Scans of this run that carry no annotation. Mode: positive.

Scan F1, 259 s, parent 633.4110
    116.1110 -> 47
    133.0911 -> 55
    162.0991 -> 27
    185.1761 -> 32
    187.0946 -> 43
    192.1603 -> 31
    288.0640 -> 36
    333.0576 -> 49
    347.1532 -> 33
    354.1026 -> 33
    362.1557 -> 46
    374.1125 -> 31
    388.0453 -> 28
    396.8068 -> 40
    401.0025 -> 46
    427.0464 -> 30
    454.0896 -> 29
    459.8452 -> 29
    481.2322 -> 45
    492.0653 -> 30
    522.5848 -> 35
    523.9540 -> 48
    556.2618 -> 51
    572.4046 -> 48
    573.3626 -> 100
    587.3152 -> 30
    593.2775 -> 48
    621.5716 -> 30

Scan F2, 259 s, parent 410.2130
    98.0682 -> 33
    98.0972 -> 29
    116.1160 -> 33
    144.1033 -> 28
    160.1090 -> 32
    191.1113 -> 28
    195.0983 -> 26
    202.1234 -> 33
    205.0558 -> 33
    207.0961 -> 33
    233.0797 -> 31
    236.0991 -> 42
    242.1761 -> 32
    247.0700 -> 35
    249.1139 -> 33
    257.0577 -> 33
    262.0697 -> 28
    263.0882 -> 32
    270.1075 -> 44
    280.9973 -> 45
    289.7177 -> 26
    311.1002 -> 26
    339.2277 -> 30
    392.1958 -> 38
    393.1571 -> 100
    393.2274 -> 45
    393.2597 -> 66
    410.2123 -> 65

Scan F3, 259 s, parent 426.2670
    196.1263 -> 4
    196.1407 -> 9
    213.1607 -> 100
    214.1449 -> 21
    214.1639 -> 8

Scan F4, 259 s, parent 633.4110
    133.0831 -> 51
    167.0397 -> 45
    173.1322 -> 49
    207.0710 -> 100
    255.0890 -> 61
    277.2179 -> 34
    285.1429 -> 43
    305.2142 -> 34
    333.1230 -> 47
    357.2036 -> 76
    394.2489 -> 55
    395.2474 -> 58
    463.1761 -> 41
    482.2863 -> 41
    490.1257 -> 44
    494.0200 -> 33
    539.3353 -> 45
    561.0789 -> 32
    573.3699 -> 47
    574.3788 -> 35
    590.4055 -> 31
    602.1475 -> 48
    615.1821 -> 55
    615.2398 -> 33
    616.1246 -> 34
    616.2792 -> 42
    616.3754 -> 49
    626.7700 -> 33

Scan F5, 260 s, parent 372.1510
    101.1126 -> 11
    125.1034 -> 10
    130.0723 -> 12
    143.1170 -> 20
    146.1024 -> 11
    149.0358 -> 13
    151.0441 -> 10
    154.1249 -> 12
    166.1256 -> 18
    175.1176 -> 11
    185.1227 -> 12
    202.1403 -> 11
    203.1128 -> 19
    214.1469 -> 11
    215.1355 -> 12
    215.1561 -> 12
    225.0959 -> 17
    240.1259 -> 12
    272.1105 -> 13
    282.1327 -> 11
    283.0589 -> 100
    284.0699 -> 19
    285.0790 -> 59
    291.1440 -> 13
    314.2309 -> 26
    331.1611 -> 10
    354.2386 -> 11
    355.1723 -> 24

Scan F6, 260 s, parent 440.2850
    54.0354 -> 13
    76.0493 -> 14
    96.0915 -> 22
    107.0912 -> 16
    123.8454 -> 13
    139.1215 -> 19
    149.0283 -> 15
    165.0889 -> 13
    167.0436 -> 14
    177.0601 -> 34
    185.0411 -> 22
    207.0590 -> 14
    207.0677 -> 23
    210.1027 -> 20
    224.1632 -> 15
    227.1754 -> 100
    228.1761 -> 18
    230.1541 -> 15
    234.0522 -> 15
    241.0777 -> 13
    241.1853 -> 28
    241.1952 -> 53
    242.1903 -> 18
    265.1046 -> 29
    333.1817 -> 33
    350.0771 -> 19
    369.2048 -> 15
    422.2167 -> 15

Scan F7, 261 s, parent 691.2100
    155.0739 -> 64
    201.1372 -> 56
    223.1074 -> 56
    228.0495 -> 89
    235.1771 -> 91
    296.1549 -> 67
    329.1296 -> 93
    341.1638 -> 78
    344.0915 -> 100
    351.1601 -> 60
    360.1168 -> 84
    371.1196 -> 84
    381.0802 -> 58
    391.1479 -> 76
    397.1728 -> 91
    399.2036 -> 64
    409.1415 -> 64
    442.1763 -> 91
    452.1704 -> 58
    467.1671 -> 56
    493.1752 -> 64
    543.2476 -> 56
    548.0547 -> 58
    605.1874 -> 67
    645.3168 -> 56
    647.4376 -> 71
    648.4564 -> 58
    672.3099 -> 67

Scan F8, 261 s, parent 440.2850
    130.0924 -> 20
    144.1074 -> 16
    152.1097 -> 23
    159.1255 -> 17
    182.1248 -> 16
    200.1293 -> 16
    202.0878 -> 33
    216.1521 -> 21
    222.9905 -> 14
    227.1685 -> 41
    227.1836 -> 72
    228.1833 -> 15
    241.1862 -> 100
    241.1998 -> 21
    242.1914 -> 16
    245.1427 -> 19
    264.1678 -> 44
    265.1078 -> 54
    276.1285 -> 16
    293.9719 -> 17
    331.0609 -> 23
    334.1579 -> 16
    352.9953 -> 28
    357.0281 -> 25
    358.0229 -> 86
    362.1632 -> 20
    368.1329 -> 19
    383.2260 -> 17

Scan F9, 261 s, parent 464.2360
    105.0373 -> 40
    115.0378 -> 20
    144.1129 -> 27
    179.0793 -> 32
    228.0806 -> 20
    241.1732 -> 27
    245.0332 -> 23
    255.0315 -> 20
    278.0806 -> 34
    281.1049 -> 23
    289.1836 -> 20
    289.8615 -> 45
    307.1234 -> 37
    331.0506 -> 32
    351.1379 -> 27
    361.0938 -> 21
    363.0562 -> 26
    364.2436 -> 43
    365.0513 -> 23
    374.2191 -> 22
    382.1443 -> 50
    405.2036 -> 36
    406.1843 -> 28
    406.2127 -> 29
    446.2507 -> 54
    446.2742 -> 25
    447.2242 -> 33
    464.2306 -> 100

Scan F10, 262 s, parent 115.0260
    74.0049 -> 14
    74.0203 -> 67
    86.0164 -> 14
    89.0394 -> 100
    90.0479 -> 36

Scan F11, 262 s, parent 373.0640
    146.1001 -> 5
    186.1033 -> 5
    193.0672 -> 5
    195.0417 -> 6
    204.9791 -> 6
    233.0893 -> 6
    238.0562 -> 5
    254.0513 -> 6
    255.0612 -> 7
    255.0699 -> 6
    265.0884 -> 4
    270.0514 -> 7
    273.1657 -> 4
    283.0577 -> 100
    283.0676 -> 48
    284.0685 -> 62
    285.0766 -> 85
    286.0820 -> 7
    286.0950 -> 9
    316.1891 -> 4

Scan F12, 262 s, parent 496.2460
    101.0680 -> 100
    149.0223 -> 32
    171.0093 -> 68
    174.0237 -> 34
    174.1547 -> 49
    207.0666 -> 65
    212.1521 -> 50
    221.0483 -> 38
    227.0579 -> 49
    230.0243 -> 38
    232.0644 -> 43
    247.0591 -> 48
    287.1211 -> 50
    290.1815 -> 85
    295.1294 -> 35
    300.0655 -> 46
    363.1378 -> 41
    395.1937 -> 50
    408.9456 -> 41
    420.1221 -> 36
    452.2392 -> 40
    462.1879 -> 54
    478.1556 -> 44
    478.2326 -> 41
    478.3052 -> 40
    479.2106 -> 53
    482.7590 -> 40
    496.2430 -> 82

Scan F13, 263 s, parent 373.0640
    149.0186 -> 5
    204.9795 -> 12
    246.0048 -> 4
    255.0722 -> 6
    283.0612 -> 100
    284.0680 -> 36
    285.0742 -> 57
    285.0853 -> 28
    286.0804 -> 14
    292.1557 -> 6
    333.1645 -> 5

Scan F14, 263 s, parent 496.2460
    144.1119 -> 35
    167.0286 -> 44
    179.0660 -> 74
    189.0585 -> 42
    206.0919 -> 38
    207.0716 -> 100
    225.0815 -> 51
    228.0754 -> 57
    237.1628 -> 35
    248.0423 -> 79
    248.1254 -> 34
    251.0737 -> 54
    251.1380 -> 43
    252.0832 -> 34
    260.0406 -> 39
    265.1082 -> 66
    279.1558 -> 52
    307.9808 -> 38
    337.1400 -> 41
    349.1898 -> 78
    350.0872 -> 36
    357.0133 -> 45
    363.2004 -> 40
    374.1825 -> 38
    393.0624 -> 49
    432.1967 -> 35
    462.1320 -> 42
    469.7144 -> 35

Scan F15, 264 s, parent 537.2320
    146.0579 -> 15
    186.0782 -> 17
    240.0978 -> 15
    253.1426 -> 15
    291.1747 -> 21
    295.1641 -> 21
    312.1047 -> 15
    315.1788 -> 26
    327.1945 -> 21
    352.0243 -> 16
    363.0239 -> 25
    365.1148 -> 18
    375.1762 -> 17
    380.2340 -> 33
    392.2557 -> 18
    413.1879 -> 16
    433.0880 -> 34
    434.1163 -> 20
    437.2317 -> 19
    443.3929 -> 52
    445.2420 -> 18
    454.0164 -> 15
    456.1735 -> 16
    474.5763 -> 21
    475.2507 -> 16
    478.1316 -> 16
    519.2105 -> 24
    537.2285 -> 100

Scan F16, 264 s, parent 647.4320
    133.0876 -> 42
    133.0947 -> 48
    305.1745 -> 55
    318.0342 -> 49
    359.0740 -> 31
    359.1021 -> 38
    400.1400 -> 31
    423.6565 -> 40
    432.1931 -> 38
    443.7546 -> 30
    450.2638 -> 30
    463.2478 -> 82
    463.7339 -> 37
    477.9612 -> 33
    509.7420 -> 34
    520.6633 -> 49
    530.1979 -> 33
    541.1609 -> 33
    559.2206 -> 31
    571.1935 -> 63
    585.2078 -> 29
    585.2945 -> 100
    586.7845 -> 30
    591.2863 -> 33
    607.1462 -> 30
    607.8243 -> 30
    631.2648 -> 30
    631.3705 -> 36

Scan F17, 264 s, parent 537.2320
    109.1135 -> 17
    164.1060 -> 6
    179.0772 -> 5
    191.1221 -> 5
    193.0673 -> 6
    238.1583 -> 15
    250.1302 -> 5
    265.1596 -> 9
    268.1745 -> 8
    295.0920 -> 10
    311.1841 -> 13
    329.1567 -> 6
    338.1120 -> 6
    350.1904 -> 10
    354.3730 -> 8
    403.2234 -> 10
    417.2292 -> 5
    418.0943 -> 7
    429.1692 -> 5
    439.3444 -> 5
    452.2715 -> 5
    456.2205 -> 5
    468.3010 -> 6
    470.7748 -> 6
    491.3005 -> 7
    519.2050 -> 5
    519.2782 -> 6
    537.2377 -> 100

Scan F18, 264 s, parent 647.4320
    103.9157 -> 28
    133.0878 -> 100
    155.0706 -> 39
    171.1531 -> 39
    219.1042 -> 55
    221.1377 -> 33
    237.1108 -> 33
    239.1501 -> 30
    241.1327 -> 27
    274.1691 -> 37
    286.1385 -> 29
    325.2011 -> 29
    355.1247 -> 36
    362.0882 -> 39
    365.0796 -> 67
    367.0496 -> 53
    387.1399 -> 28
    391.1928 -> 30
    393.3098 -> 28
    395.1852 -> 33
    459.0807 -> 71
    465.2591 -> 33
    520.1401 -> 31
    530.2495 -> 33
    540.2419 -> 30
    594.1964 -> 42
    630.3123 -> 42
    631.3542 -> 89

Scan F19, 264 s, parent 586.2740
    100.0815 -> 48
    140.0699 -> 41
    156.0762 -> 46
    167.0740 -> 61
    226.1017 -> 35
    247.0743 -> 77
    247.1364 -> 40
    249.0418 -> 37
    311.2084 -> 91
    336.1501 -> 44
    338.7104 -> 40
    347.1944 -> 37
    349.1391 -> 100
    350.0432 -> 36
    437.0453 -> 38
    443.1515 -> 74
    454.5381 -> 43
    469.2528 -> 44
    472.0972 -> 43
    473.7489 -> 40
    492.2450 -> 100
    497.3062 -> 41
    529.2393 -> 68
    533.3185 -> 41
    540.1794 -> 37
    543.3298 -> 61
    568.3555 -> 46
    569.2345 -> 48

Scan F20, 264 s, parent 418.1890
    133.0697 -> 32
    147.0794 -> 41
    159.0806 -> 25
    163.0736 -> 54
    166.0813 -> 79
    177.0257 -> 28
    179.1071 -> 28
    183.0963 -> 50
    197.0661 -> 34
    198.1295 -> 36
    208.0615 -> 29
    213.1085 -> 27
    214.1631 -> 26
    226.1511 -> 40
    228.1735 -> 100
    240.1156 -> 30
    244.0882 -> 29
    292.1647 -> 34
    298.1405 -> 31
    300.0757 -> 54
    302.1148 -> 38
    321.2527 -> 27
    323.2217 -> 31
    326.2309 -> 23
    329.2267 -> 25
    375.2045 -> 31
    401.2639 -> 55
    418.1921 -> 52

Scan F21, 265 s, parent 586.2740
    100.0449 -> 51
    136.0597 -> 42
    218.1383 -> 43
    227.1357 -> 43
    248.1420 -> 98
    261.1145 -> 49
    262.1076 -> 40
    277.1234 -> 100
    287.1261 -> 49
    295.1922 -> 45
    311.1820 -> 54
    324.2010 -> 71
    325.1125 -> 57
    357.1405 -> 43
    359.1017 -> 46
    393.7362 -> 43
    416.2419 -> 51
    422.7256 -> 92
    457.1471 -> 51
    483.7092 -> 95
    487.1896 -> 45
    489.0248 -> 46
    495.0690 -> 57
    524.1669 -> 65
    526.2177 -> 42
    543.1172 -> 62
    545.3484 -> 43
    569.2598 -> 83

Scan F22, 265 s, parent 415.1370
    89.0599 -> 4
    112.1149 -> 4
    143.1084 -> 6
    174.1495 -> 6
    209.0490 -> 26
    227.0597 -> 100
    228.0628 -> 5
    232.1124 -> 5
    336.3564 -> 5
    397.2349 -> 4

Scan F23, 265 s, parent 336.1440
    119.0874 -> 42
    125.0786 -> 39
    133.1060 -> 53
    153.0242 -> 46
    183.0659 -> 46
    187.0984 -> 52
    189.0553 -> 48
    191.1058 -> 59
    203.1279 -> 59
    206.1655 -> 41
    209.0528 -> 74
    210.1585 -> 57
    215.0662 -> 63
    219.1051 -> 83
    225.0321 -> 67
    233.1608 -> 73
    237.1654 -> 70
    249.1203 -> 46
    254.1363 -> 66
    254.1433 -> 100
    274.2272 -> 55
    277.1534 -> 46
    290.1724 -> 56
    291.1405 -> 55
    292.1574 -> 44
    295.2133 -> 43
    318.2311 -> 51
    336.1431 -> 44

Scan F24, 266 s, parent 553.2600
    137.0654 -> 8
    151.0622 -> 9
    231.0712 -> 8
    236.0647 -> 8
    236.0737 -> 9
    253.0555 -> 8
    259.1199 -> 15
    269.1729 -> 13
    294.9816 -> 10
    295.1711 -> 9
    311.1829 -> 100
    311.2055 -> 13
    312.1731 -> 7
    321.1313 -> 10
    341.1374 -> 13
    361.0907 -> 8
    367.2350 -> 8
    398.1983 -> 7
    410.0877 -> 24
    413.1449 -> 7
    419.1294 -> 11
    471.1134 -> 11
    474.1321 -> 7
    478.1763 -> 7
    479.2306 -> 13
    509.1745 -> 18
    509.3323 -> 9
    518.2092 -> 7

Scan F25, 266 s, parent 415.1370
    89.0579 -> 5
    133.0857 -> 4
    153.0271 -> 5
    160.1286 -> 5
    209.0495 -> 34
    209.0632 -> 6
    227.0597 -> 100
    228.0653 -> 13

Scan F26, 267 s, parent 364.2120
    114.0945 -> 29
    128.0685 -> 38
    128.0744 -> 64
    138.1253 -> 26
    139.0730 -> 27
    148.0830 -> 29
    162.1250 -> 27
    195.1449 -> 45
    202.1293 -> 26
    205.1344 -> 47
    206.1523 -> 38
    211.1115 -> 33
    219.1367 -> 30
    220.1751 -> 36
    223.0605 -> 38
    238.0981 -> 26
    245.1592 -> 33
    246.1513 -> 30
    265.1722 -> 69
    266.1335 -> 27
    279.0993 -> 30
    282.1693 -> 100
    301.0710 -> 62
    304.0504 -> 26
    305.1250 -> 31
    323.1531 -> 38
    347.2025 -> 29
    364.2114 -> 64

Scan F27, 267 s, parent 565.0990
    85.0316 -> 10
    136.0832 -> 5
    145.0571 -> 6
    195.1468 -> 5
    210.1501 -> 7
    227.1255 -> 6
    248.1203 -> 7
    265.1188 -> 6
    277.0706 -> 6
    310.2115 -> 6
    311.1897 -> 5
    315.1677 -> 8
    317.0647 -> 100
    317.0820 -> 13
    318.0610 -> 6
    340.0909 -> 7
    410.0948 -> 10
    420.2101 -> 6
    428.1743 -> 6
    431.9768 -> 13
    433.9757 -> 6
    479.1124 -> 67
    479.1468 -> 6
    480.1130 -> 7
    537.1567 -> 7
    545.1876 -> 5
    547.0992 -> 7
    548.3918 -> 13

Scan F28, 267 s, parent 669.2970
    153.0198 -> 47
    225.0981 -> 55
    246.1097 -> 59
    265.1215 -> 85
    276.1181 -> 42
    311.1844 -> 70
    345.0956 -> 100
    369.1504 -> 40
    380.2151 -> 49
    392.2522 -> 68
    394.1545 -> 47
    408.0975 -> 59
    422.2160 -> 51
    430.2932 -> 43
    437.4223 -> 85
    441.3076 -> 42
    463.0308 -> 49
    477.1320 -> 98
    492.1959 -> 45
    501.2210 -> 47
    523.1163 -> 42
    530.2530 -> 43
    607.2911 -> 66
    610.2090 -> 62
    624.9022 -> 77
    628.2980 -> 42
    647.7978 -> 45
    652.4249 -> 45

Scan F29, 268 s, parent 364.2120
    83.0846 -> 64
    91.0540 -> 74
    112.0774 -> 46
    120.0784 -> 67
    128.0729 -> 66
    134.0641 -> 44
    148.0755 -> 49
    152.0691 -> 60
    164.0878 -> 52
    167.1053 -> 48
    175.1330 -> 44
    195.1430 -> 44
    205.1315 -> 53
    246.1433 -> 93
    249.1159 -> 73
    263.0960 -> 55
    264.1688 -> 71
    275.1932 -> 59
    281.0995 -> 59
    282.1714 -> 100
    301.0774 -> 57
    304.2411 -> 59
    323.1286 -> 100
    323.1499 -> 65
    346.1029 -> 73
    346.2422 -> 47
    347.1570 -> 45
    347.1857 -> 43

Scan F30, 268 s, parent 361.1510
    109.1082 -> 29
    137.0236 -> 29
    149.0195 -> 52
    149.0305 -> 35
    177.0541 -> 23
    188.1140 -> 25
    207.0625 -> 23
    214.0367 -> 27
    221.1173 -> 25
    227.1210 -> 23
    231.1452 -> 33
    233.1078 -> 26
    259.1252 -> 24
    261.1661 -> 30
    262.1443 -> 56
    273.1210 -> 54
    273.1358 -> 30
    280.1368 -> 36
    280.1590 -> 37
    299.1127 -> 27
    301.1201 -> 39
    302.1310 -> 27
    303.1912 -> 100
    314.1900 -> 26
    315.1269 -> 24
    321.1341 -> 36
    343.2010 -> 23
    361.1520 -> 90

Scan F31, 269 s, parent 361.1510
    60.0429 -> 33
    150.0612 -> 41
    158.0984 -> 40
    177.1273 -> 85
    184.0767 -> 32
    188.1029 -> 53
    193.1598 -> 50
    209.1623 -> 33
    212.1055 -> 36
    213.0683 -> 40
    216.1199 -> 44
    225.1691 -> 35
    234.1310 -> 33
    240.0921 -> 33
    243.1800 -> 75
    262.1364 -> 33
    280.1444 -> 39
    280.1614 -> 100
    281.0767 -> 54
    285.1680 -> 55
    287.1449 -> 42
    289.1731 -> 44
    302.2312 -> 37
    303.1741 -> 49
    314.1920 -> 32
    317.1454 -> 34
    321.1287 -> 57
    343.1183 -> 39

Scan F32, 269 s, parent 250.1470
    133.0632 -> 5
    161.0946 -> 9
    189.0911 -> 64
    190.0922 -> 4
    205.1224 -> 100
    206.1266 -> 12

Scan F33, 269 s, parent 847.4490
    207.1077 -> 2
    257.1589 -> 1
    277.0793 -> 3
    306.1353 -> 1
    352.1701 -> 1
    387.1614 -> 1
    465.5464 -> 1
    491.2184 -> 2
    499.0086 -> 3
    523.1700 -> 1
    583.2367 -> 1
    600.2899 -> 1
    617.5728 -> 1
    625.1226 -> 1
    638.4803 -> 1
    687.1790 -> 2
    687.2924 -> 1
    697.6107 -> 1
    718.8928 -> 1
    732.5983 -> 1
    751.3491 -> 1
    769.3329 -> 1
    783.2933 -> 2
    794.3134 -> 1
    813.2391 -> 1
    837.8039 -> 1
    840.2661 -> 2
    847.4494 -> 100

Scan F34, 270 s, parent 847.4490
    251.1120 -> 2
    265.1703 -> 1
    305.1329 -> 1
    400.1791 -> 1
    469.2842 -> 1
    477.2382 -> 1
    490.2172 -> 1
    495.2125 -> 1
    526.3712 -> 1
    563.7283 -> 1
    592.2147 -> 1
    606.1934 -> 1
    608.2310 -> 1
    629.1062 -> 1
    673.7545 -> 1
    690.6938 -> 1
    708.9893 -> 2
    713.0961 -> 2
    729.2352 -> 1
    740.2061 -> 1
    740.4285 -> 1
    743.2564 -> 1
    747.4200 -> 1
    748.2260 -> 1
    781.3483 -> 1
    812.2991 -> 1
    830.2168 -> 2
    847.4539 -> 100

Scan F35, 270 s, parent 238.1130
    97.0312 -> 4
    120.0816 -> 50
    121.0861 -> 5
    137.0842 -> 100
    138.0861 -> 6
    224.1436 -> 7

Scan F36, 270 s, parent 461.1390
    98.0997 -> 17
    112.1126 -> 25
    114.0935 -> 17
    161.0662 -> 18
    171.0648 -> 30
    172.0730 -> 20
    179.0223 -> 21
    179.0362 -> 90
    192.1572 -> 33
    207.0605 -> 18
    210.0835 -> 19
    215.0517 -> 22
    229.0449 -> 17
    229.0540 -> 34
    229.0689 -> 72
    269.1013 -> 100
    277.9691 -> 23
    282.0516 -> 46
    287.1136 -> 36
    306.1076 -> 15
    310.1519 -> 15
    326.1900 -> 15
    334.2036 -> 16
    357.1139 -> 99
    358.1218 -> 18
    392.0247 -> 19
    443.2767 -> 21
    444.1538 -> 19

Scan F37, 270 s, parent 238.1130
    91.0592 -> 6
    120.0809 -> 84
    121.0852 -> 10
    137.0835 -> 100
    137.0908 -> 39
    138.0868 -> 15
    151.0780 -> 4
    224.1342 -> 5

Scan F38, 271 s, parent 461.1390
    113.1219 -> 26
    135.1189 -> 23
    152.0799 -> 21
    157.0513 -> 49
    171.0636 -> 22
    174.0573 -> 20
    179.0318 -> 29
    183.1147 -> 21
    207.0655 -> 28
    229.0488 -> 37
    229.0655 -> 100
    269.0943 -> 49
    269.1054 -> 71
    287.0935 -> 19
    287.1066 -> 26
    288.1281 -> 19
    294.1698 -> 22
    301.0764 -> 38
    313.1432 -> 30
    334.2193 -> 27
    340.2651 -> 20
    345.1501 -> 23
    353.7260 -> 19
    357.1166 -> 55
    397.1511 -> 20
    400.2138 -> 34
    403.1465 -> 21
    422.1469 -> 21

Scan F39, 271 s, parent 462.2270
    125.0581 -> 17
    149.0311 -> 24
    161.0885 -> 18
    192.1605 -> 20
    203.1513 -> 18
    208.0723 -> 26
    220.1900 -> 19
    250.1015 -> 23
    264.1679 -> 20
    265.7506 -> 31
    270.1022 -> 22
    280.2335 -> 38
    283.1868 -> 27
    285.1585 -> 17
    290.2108 -> 16
    301.0588 -> 48
    301.0759 -> 100
    314.2664 -> 17
    334.2008 -> 23
    334.2173 -> 28
    358.0165 -> 18
    364.1913 -> 21
    380.1285 -> 18
    390.2379 -> 19
    404.2486 -> 29
    415.7537 -> 20
    431.2183 -> 19
    441.1823 -> 20

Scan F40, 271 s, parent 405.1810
    83.0793 -> 22
    109.0633 -> 31
    121.0678 -> 34
    133.0676 -> 35
    177.0437 -> 33
    188.1431 -> 33
    191.0571 -> 42
    203.0849 -> 100
    205.1370 -> 22
    216.0749 -> 27
    224.0546 -> 23
    246.1465 -> 25
    260.1220 -> 27
    266.0793 -> 56
    273.1419 -> 33
    277.1875 -> 30
    279.1339 -> 22
    296.1844 -> 24
    305.1615 -> 25
    307.1267 -> 22
    315.1785 -> 23
    324.1186 -> 26
    348.1075 -> 23
    365.2340 -> 28
    371.2067 -> 49
    376.2271 -> 24
    388.1808 -> 30
    401.6840 -> 25

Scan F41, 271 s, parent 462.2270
    112.1165 -> 36
    163.1170 -> 28
    167.0999 -> 49
    174.1438 -> 33
    191.1134 -> 24
    204.0943 -> 26
    207.0690 -> 39
    221.1715 -> 41
    229.0653 -> 30
    232.7349 -> 30
    255.0967 -> 24
    257.1460 -> 25
    261.1431 -> 24
    265.1136 -> 50
    280.2361 -> 68
    296.2232 -> 29
    301.0643 -> 70
    301.0787 -> 100
    313.1736 -> 81
    316.1772 -> 25
    345.1687 -> 49
    351.1062 -> 33
    356.1389 -> 31
    379.2409 -> 50
    391.1559 -> 24
    419.2350 -> 30
    425.2851 -> 32
    433.3242 -> 32

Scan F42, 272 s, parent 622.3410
    89.0589 -> 48
    103.0398 -> 100
    103.0467 -> 55
    131.0690 -> 43
    133.0824 -> 51
    138.0900 -> 41
    163.1013 -> 73
    166.0903 -> 39
    177.1057 -> 34
    177.1134 -> 38
    221.0975 -> 53
    222.1130 -> 30
    263.0287 -> 30
    286.1139 -> 30
    290.1966 -> 41
    311.1851 -> 44
    351.0513 -> 41
    354.2321 -> 45
    456.8670 -> 37
    461.1071 -> 47
    506.3078 -> 32
    508.1661 -> 36
    531.7203 -> 45
    545.3163 -> 40
    576.2480 -> 37
    581.1323 -> 34
    586.3624 -> 36
    592.2850 -> 48

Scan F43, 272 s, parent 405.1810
    83.0955 -> 47
    112.0783 -> 72
    118.0908 -> 37
    137.0629 -> 49
    184.1364 -> 43
    206.0910 -> 47
    206.1228 -> 36
    212.0866 -> 39
    215.0869 -> 44
    228.0735 -> 39
    243.1336 -> 42
    245.1198 -> 54
    246.1794 -> 38
    252.0994 -> 57
    270.2116 -> 37
    288.1239 -> 68
    289.2743 -> 43
    297.1472 -> 52
    299.1454 -> 41
    306.2164 -> 54
    307.2460 -> 41
    324.1750 -> 51
    339.2844 -> 38
    347.1591 -> 48
    387.2535 -> 44
    388.1790 -> 100
    388.2224 -> 46
    405.1790 -> 64

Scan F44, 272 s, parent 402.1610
    105.0381 -> 9
    105.0681 -> 11
    120.0420 -> 10
    128.1125 -> 10
    139.0884 -> 10
    146.0598 -> 100
    148.0439 -> 11
    164.0929 -> 11
    166.0662 -> 16
    167.0371 -> 10
    174.0556 -> 100
    175.1187 -> 16
    175.1322 -> 9
    183.0595 -> 9
    184.2146 -> 13
    201.0935 -> 23
    202.0571 -> 10
    244.1205 -> 9
    245.1529 -> 12
    261.1638 -> 13
    264.0905 -> 13
    301.1680 -> 12
    303.1426 -> 11
    303.1541 -> 9
    305.1671 -> 21
    319.9684 -> 9
    320.1740 -> 9
    357.2002 -> 10

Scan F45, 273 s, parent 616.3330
    207.0995 -> 32
    263.1165 -> 37
    275.1369 -> 36
    295.2037 -> 67
    305.1249 -> 32
    334.1049 -> 44
    376.2334 -> 32
    397.0145 -> 33
    424.2201 -> 35
    427.2412 -> 32
    442.1648 -> 43
    459.2005 -> 32
    464.1335 -> 33
    465.2300 -> 100
    469.2090 -> 38
    476.0686 -> 35
    493.0849 -> 46
    504.2830 -> 35
    517.2546 -> 37
    519.1360 -> 32
    525.0432 -> 68
    527.1390 -> 33
    535.1807 -> 37
    549.3726 -> 41
    559.2251 -> 32
    577.2294 -> 44
    580.3345 -> 49
    598.3046 -> 33

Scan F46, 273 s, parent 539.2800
    84.0443 -> 32
    184.0865 -> 37
    220.1775 -> 35
    257.0916 -> 31
    260.1538 -> 39
    280.0419 -> 63
    281.2310 -> 38
    289.1873 -> 31
    296.1525 -> 39
    303.1386 -> 85
    311.1769 -> 32
    311.2473 -> 36
    317.1155 -> 49
    324.1933 -> 58
    344.0464 -> 39
    390.1844 -> 52
    395.1956 -> 32
    408.2500 -> 33
    413.1707 -> 42
    432.3187 -> 31
    482.2495 -> 55
    482.2685 -> 100
    495.2031 -> 35
    496.2200 -> 33
    497.2667 -> 38
    498.0630 -> 38
    499.1782 -> 64
    522.3232 -> 43

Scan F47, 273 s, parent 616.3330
    138.0178 -> 42
    160.0652 -> 28
    232.1464 -> 28
    235.0686 -> 98
    235.1732 -> 41
    256.0887 -> 37
    283.1366 -> 100
    323.0239 -> 38
    327.1212 -> 33
    357.2223 -> 36
    377.0642 -> 28
    406.1957 -> 32
    437.2234 -> 32
    448.0690 -> 29
    455.6530 -> 28
    456.0268 -> 77
    466.3413 -> 30
    472.0021 -> 30
    477.1440 -> 48
    491.0893 -> 34
    507.3466 -> 41
    535.2125 -> 28
    566.8235 -> 38
    572.2236 -> 37
    588.3568 -> 81
    594.1855 -> 36
    598.2512 -> 54
    598.3231 -> 30

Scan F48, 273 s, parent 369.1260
    74.9722 -> 90
    93.0689 -> 47
    112.0753 -> 43
    112.1108 -> 55
    125.1004 -> 77
    128.1091 -> 65
    135.0404 -> 55
    158.1221 -> 93
    161.0409 -> 60
    164.0761 -> 53
    167.0846 -> 74
    167.1019 -> 48
    187.0804 -> 79
    203.1034 -> 56
    213.0792 -> 53
    220.1862 -> 43
    229.1117 -> 49
    229.1329 -> 65
    237.1104 -> 51
    250.1802 -> 47
    261.1042 -> 51
    283.2070 -> 66
    293.1779 -> 47
    306.0738 -> 43
    307.1008 -> 71
    334.2072 -> 80
    351.2206 -> 100
    361.1541 -> 87

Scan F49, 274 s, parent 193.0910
    67.0218 -> 9
    77.0462 -> 25
    91.0561 -> 17
    92.0458 -> 7
    93.0419 -> 10
    93.0602 -> 14
    93.0769 -> 10
    103.0317 -> 7
    105.0709 -> 15
    107.0474 -> 33
    107.0537 -> 12
    107.0816 -> 15
    110.9796 -> 12
    115.0566 -> 9
    118.0697 -> 7
    122.0806 -> 7
    124.0151 -> 9
    124.0272 -> 11
    125.0201 -> 7
    130.0746 -> 11
    133.0827 -> 9
    133.1031 -> 8
    135.0389 -> 19
    137.0948 -> 11
    148.1174 -> 18
    152.0173 -> 100
    179.0743 -> 9
    193.0890 -> 13

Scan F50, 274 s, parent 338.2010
    119.0856 -> 12
    123.0443 -> 6
    123.0801 -> 13
    133.1021 -> 8
    135.1168 -> 7
    137.0919 -> 6
    140.0730 -> 8
    147.0747 -> 4
    147.0839 -> 6
    151.1108 -> 4
    161.0972 -> 5
    165.0904 -> 100
    165.0983 -> 29
    166.0964 -> 7
    168.0652 -> 6
    175.1116 -> 7
    177.1273 -> 6
    178.1216 -> 5
    179.1058 -> 16
    181.1239 -> 5
    192.1384 -> 6
    203.1057 -> 17
    220.1353 -> 26
    221.1134 -> 8
    221.1250 -> 8
    238.1443 -> 20
    239.1448 -> 5
    320.2218 -> 10

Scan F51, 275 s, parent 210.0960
    70.0662 -> 27
    81.0784 -> 28
    83.0875 -> 30
    86.9641 -> 45
    93.0721 -> 19
    94.9867 -> 37
    103.9321 -> 31
    117.0694 -> 19
    122.0651 -> 25
    122.0784 -> 49
    123.0808 -> 34
    128.0426 -> 36
    128.9653 -> 20
    132.0834 -> 72
    135.0833 -> 43
    136.1155 -> 21
    152.1059 -> 32
    157.0984 -> 19
    165.0555 -> 19
    167.0900 -> 19
    178.0543 -> 24
    182.1026 -> 49
    195.0986 -> 50
    195.1070 -> 100
    196.1105 -> 63
    207.0292 -> 25
    208.1125 -> 58
    210.0961 -> 28

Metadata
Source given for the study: cover crops
Study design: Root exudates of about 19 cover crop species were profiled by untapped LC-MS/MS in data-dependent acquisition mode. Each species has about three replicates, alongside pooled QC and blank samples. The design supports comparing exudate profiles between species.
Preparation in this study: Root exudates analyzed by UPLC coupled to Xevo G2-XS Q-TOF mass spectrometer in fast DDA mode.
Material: root exudate
Data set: CoverCrop RootExudates LCMS/MS DDA
Accession: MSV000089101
